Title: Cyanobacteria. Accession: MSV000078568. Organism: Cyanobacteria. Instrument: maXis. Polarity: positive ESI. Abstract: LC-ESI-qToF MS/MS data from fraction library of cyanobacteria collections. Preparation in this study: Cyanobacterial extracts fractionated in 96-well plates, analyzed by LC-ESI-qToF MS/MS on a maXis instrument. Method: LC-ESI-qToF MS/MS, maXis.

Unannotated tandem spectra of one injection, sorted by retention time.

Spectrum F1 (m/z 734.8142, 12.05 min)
mass=158.962;height=28 mass=226.950;height=100 mass=351.251;height=12 mass=352.824;height=12 mass=362.924;height=11 mass=362.975;height=12 mass=363.931;height=11 mass=430.916;height=22 mass=499.903;height=17 mass=539.614;height=12

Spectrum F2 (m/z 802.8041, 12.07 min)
mass=158.963;height=20 mass=226.949;height=100 mass=294.973;height=10 mass=427.207;height=9 mass=430.910;height=14 mass=468.819;height=11 mass=498.897;height=33 mass=634.870;height=14 mass=800.445;height=9 mass=800.697;height=10

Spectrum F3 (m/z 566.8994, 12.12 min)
mass=121.009;height=8 mass=158.962;height=41 mass=226.950;height=100 mass=269.303;height=9 mass=282.316;height=8 mass=294.937;height=15 mass=362.926;height=52 mass=364.929;height=11 mass=430.913;height=35 mass=431.911;height=10

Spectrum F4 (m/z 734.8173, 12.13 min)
mass=134.983;height=10 mass=158.961;height=14 mass=226.949;height=100 mass=294.935;height=13 mass=305.164;height=10 mass=362.924;height=14 mass=430.908;height=48 mass=498.898;height=10 mass=568.884;height=10 mass=634.873;height=13

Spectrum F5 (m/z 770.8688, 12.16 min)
mass=158.964;height=18 mass=226.951;height=100 mass=362.930;height=59 mass=430.915;height=35 mass=498.902;height=52 mass=499.912;height=15 mass=566.891;height=40 mass=634.874;height=36 mass=702.860;height=18 mass=704.622;height=29

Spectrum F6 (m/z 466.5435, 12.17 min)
mass=158.966;height=52 mass=226.948;height=100 mass=228.951;height=61 mass=242.283;height=65 mass=268.291;height=50 mass=302.108;height=70 mass=362.925;height=62 mass=463.297;height=51 mass=464.502;height=55 mass=464.532;height=90

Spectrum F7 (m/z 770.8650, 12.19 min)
mass=158.963;height=33 mass=226.951;height=100 mass=362.929;height=31 mass=363.926;height=17 mass=430.917;height=52 mass=498.901;height=46 mass=566.892;height=38 mass=634.876;height=23 mass=702.871;height=18 mass=704.618;height=22

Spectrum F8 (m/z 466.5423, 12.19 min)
mass=158.963;height=5 mass=226.953;height=10 mass=256.300;height=5 mass=362.926;height=8 mass=368.363;height=4 mass=389.143;height=6 mass=399.192;height=5 mass=427.280;height=4 mass=463.781;height=6 mass=466.536;height=100

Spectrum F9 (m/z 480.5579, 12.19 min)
mass=222.907;height=8 mass=226.254;height=8 mass=228.264;height=10 mass=243.949;height=8 mass=258.273;height=7 mass=439.157;height=8 mass=441.296;height=33 mass=442.299;height=9 mass=478.487;height=7 mass=480.553;height=100

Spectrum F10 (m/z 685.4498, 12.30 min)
mass=161.134;height=54 mass=226.950;height=100 mass=228.962;height=50 mass=311.291;height=51 mass=362.923;height=62 mass=430.906;height=76 mass=616.919;height=61 mass=620.702;height=64 mass=682.606;height=50 mass=682.645;height=65

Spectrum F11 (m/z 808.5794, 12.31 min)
mass=143.146;height=4 mass=146.116;height=100 mass=147.120;height=16 mass=148.093;height=5 mass=158.961;height=5 mass=226.949;height=19 mass=227.956;height=4 mass=362.927;height=5 mass=536.280;height=4 mass=781.538;height=4

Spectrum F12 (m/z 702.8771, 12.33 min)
mass=158.961;height=28 mass=226.949;height=95 mass=294.933;height=10 mass=362.923;height=35 mass=430.911;height=100 mass=431.911;height=12 mass=498.896;height=28 mass=499.900;height=12 mass=566.889;height=20 mass=663.448;height=9

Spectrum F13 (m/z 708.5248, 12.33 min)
mass=383.139;height=14 mass=439.201;height=19 mass=495.264;height=100 mass=496.267;height=54 mass=551.325;height=50 mass=552.335;height=28 mass=607.391;height=24 mass=608.386;height=21 mass=663.453;height=74 mass=664.454;height=26

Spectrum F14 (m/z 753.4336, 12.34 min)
mass=362.934;height=14 mass=685.434;height=100 mass=686.435;height=78 mass=687.435;height=24 mass=693.361;height=11 mass=709.377;height=77 mass=710.380;height=40 mass=711.378;height=49 mass=712.381;height=45 mass=713.380;height=12

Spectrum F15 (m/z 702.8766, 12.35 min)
mass=158.963;height=28 mass=226.948;height=76 mass=294.938;height=11 mass=362.922;height=51 mass=430.910;height=100 mass=432.919;height=9 mass=498.895;height=31 mass=566.887;height=24 mass=634.873;height=8 mass=685.431;height=8

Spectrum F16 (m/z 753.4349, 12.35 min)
mass=226.946;height=11 mass=685.431;height=86 mass=686.434;height=29 mass=709.378;height=100 mass=710.381;height=43 mass=711.375;height=64 mass=712.380;height=25 mass=713.378;height=13 mass=726.466;height=11 mass=751.407;height=7

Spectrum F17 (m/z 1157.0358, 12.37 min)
mass=158.961;height=8 mass=226.948;height=23 mass=281.998;height=7 mass=362.924;height=7 mass=494.563;height=100 mass=495.566;height=37 mass=496.572;height=9 mass=498.896;height=7 mass=1152.812;height=8 mass=1153.802;height=8

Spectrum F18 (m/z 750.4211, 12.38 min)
mass=685.434;height=41 mass=686.436;height=22 mass=687.441;height=5 mass=695.352;height=4 mass=709.376;height=100 mass=710.379;height=38 mass=711.377;height=59 mass=712.381;height=15 mass=747.845;height=4

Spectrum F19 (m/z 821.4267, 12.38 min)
mass=156.152;height=12 mass=158.960;height=15 mass=161.104;height=25 mass=164.147;height=12 mass=226.951;height=30 mass=362.922;height=12 mass=685.432;height=100 mass=686.434;height=67 mass=687.433;height=19 mass=726.458;height=13

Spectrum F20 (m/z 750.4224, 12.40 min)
mass=226.949;height=5 mass=685.437;height=38 mass=686.436;height=14 mass=709.379;height=100 mass=710.383;height=56 mass=711.380;height=51 mass=712.381;height=22 mass=713.388;height=7

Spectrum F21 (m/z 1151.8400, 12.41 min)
mass=226.948;height=41 mass=271.986;height=12 mass=362.922;height=12 mass=494.565;height=100 mass=495.568;height=38 mass=686.442;height=15 mass=776.804;height=12 mass=820.905;height=10 mass=1079.158;height=10 mass=1087.715;height=10

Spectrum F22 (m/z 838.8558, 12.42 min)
mass=158.960;height=15 mass=226.950;height=100 mass=294.935;height=16 mass=362.926;height=18 mass=430.915;height=15 mass=566.885;height=33 mass=567.894;height=12 mass=634.877;height=18 mass=702.861;height=29 mass=703.852;height=11

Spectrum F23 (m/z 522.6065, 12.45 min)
mass=151.169;height=40 mass=226.946;height=38 mass=242.265;height=38 mass=270.311;height=56 mass=320.854;height=62 mass=320.901;height=38 mass=321.857;height=45 mass=385.892;height=45 mass=464.507;height=44 mass=520.578;height=100

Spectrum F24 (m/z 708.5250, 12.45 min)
mass=158.961;height=24 mass=226.953;height=31 mass=495.265;height=100 mass=496.266;height=52 mass=551.325;height=65 mass=552.329;height=35 mass=663.451;height=94 mass=664.455;height=25 mass=665.454;height=24 mass=706.474;height=23
